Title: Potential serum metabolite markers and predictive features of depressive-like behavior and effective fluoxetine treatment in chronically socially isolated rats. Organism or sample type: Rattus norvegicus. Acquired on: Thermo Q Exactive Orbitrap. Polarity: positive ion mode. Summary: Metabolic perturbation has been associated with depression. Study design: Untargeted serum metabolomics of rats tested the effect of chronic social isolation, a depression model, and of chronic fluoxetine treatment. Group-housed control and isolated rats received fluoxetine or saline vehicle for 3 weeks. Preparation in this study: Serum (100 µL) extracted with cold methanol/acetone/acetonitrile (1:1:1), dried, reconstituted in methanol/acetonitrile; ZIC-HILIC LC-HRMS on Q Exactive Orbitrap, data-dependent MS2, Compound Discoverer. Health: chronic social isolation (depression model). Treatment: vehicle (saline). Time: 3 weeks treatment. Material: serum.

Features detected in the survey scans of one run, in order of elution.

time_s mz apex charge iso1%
864 188.092 1.7e4 - -
867 141.113 4.2e5 1 7
867 251.111 2.7e5 - -
867 82.048 2.6e5 - -
867 296.127 1.6e5 - -
867 273.093 1.4e5 - -
867 124.089 1.3e5 - -
867 142.122 6.2e4 - -
867 107.967 5.2e4 - -
867 270.977 4.0e4 - -
867 156.138 3.4e4 - -
867 130.061 3.1e4 - -
867 174.112 2.6e4 - -
867 151.086 2.5e4 - -
867 147.983 2.3e4 - -
867 811.600 2.3e4 - -
867 213.983 2.2e4 - -
867 152.107 2.2e4 - -
867 115.094 2.1e4 - -
867 106.086 2.0e4 - -
867 241.029 2.0e4 - -
867 242.925 1.9e4 - -
867 132.987 1.9e4 - -
867 205.041 1.9e4 - -
867 121.065 1.8e4 - -
867 151.061 1.8e4 - -
867 236.164 1.7e4 - -
867 97.063 1.7e4 - -
870 245.185 1.2e6 1 13
870 133.133 3.5e5 - -
870 187.144 1.9e5 - -
870 81.047 3.6e4 - -
870 209.946 3.2e4 - -
870 126.091 3.2e4 - -
877 83.041 1.9e4 - -
880 84.081 7.1e5 - -
880 202.068 3.3e4 - -
880 121.974 1.8e4 - -
883 114.066 6.8e5 - -
883 180.086 3.0e5 - -
883 199.119 2.4e5 - -
883 162.076 2.1e5 - -
883 172.108 1.3e5 - -
883 217.154 7.3e4 - -
883 209.128 3.6e4 - -
883 322.187 2.6e4 - -
883 205.154 2.4e4 - -
887 198.123 1.4e6 1 9
887 84.057 5.2e5 - -
887 220.105 5.0e5 - -
887 154.134 3.7e5 - -
887 255.133 2.3e5 1 16
887 70.065 1.9e5 - -
887 83.052 6.8e4 - -
887 212.139 6.0e4 - -
887 80.948 4.9e4 - -
887 83.040 4.8e4 - -
887 216.922 3.4e4 - -
887 86.023 3.0e4 - -
887 133.063 2.8e4 - -
887 180.102 2.1e4 - -
887 82.945 1.9e4 - -
887 191.154 1.7e4 - -
890 84.081 7.4e5 - -
890 260.160 2.1e5 - -
890 266.186 6.0e4 - -
890 328.320 5.1e4 - -
890 154.050 3.3e4 - -
890 204.123 2.3e4 - -
890 383.330 2.1e4 - -
890 210.112 2.0e4 - -
890 137.000 1.8e4 - -
893 225.132 2.2e5 - -
893 204.147 1.4e5 - -
893 158.129 1.1e5 - -
893 247.114 3.8e4 - -
893 75.055 2.3e4 - -
893 101.061 1.6e4 - -
897 884.453 9.1e4 - -
900 64.016 1.0e6 - -
900 217.154 1.3e5 - -
900 404.174 1.2e5 - -
900 884.202 4.7e4 2 151
900 160.181 2.8e4 - -
900 384.346 2.2e4 - -
900 98.096 2.1e4 - -
900 188.070 1.7e4 - -
900 108.057 1.7e4 - -
903 114.066 6.7e5 - -
903 79.029 2.6e5 - -
903 223.106 2.4e4 - -
903 259.139 2.0e4 - -
907 197.103 4.8e5 - -
907 70.065 2.0e5 - -
907 219.085 1.2e5 - -
907 211.119 8.6e4 - -
907 110.071 7.5e4 - -
907 206.114 7.0e4 - -
907 228.097 2.8e4 - -
910 74.060 4.2e5 - -
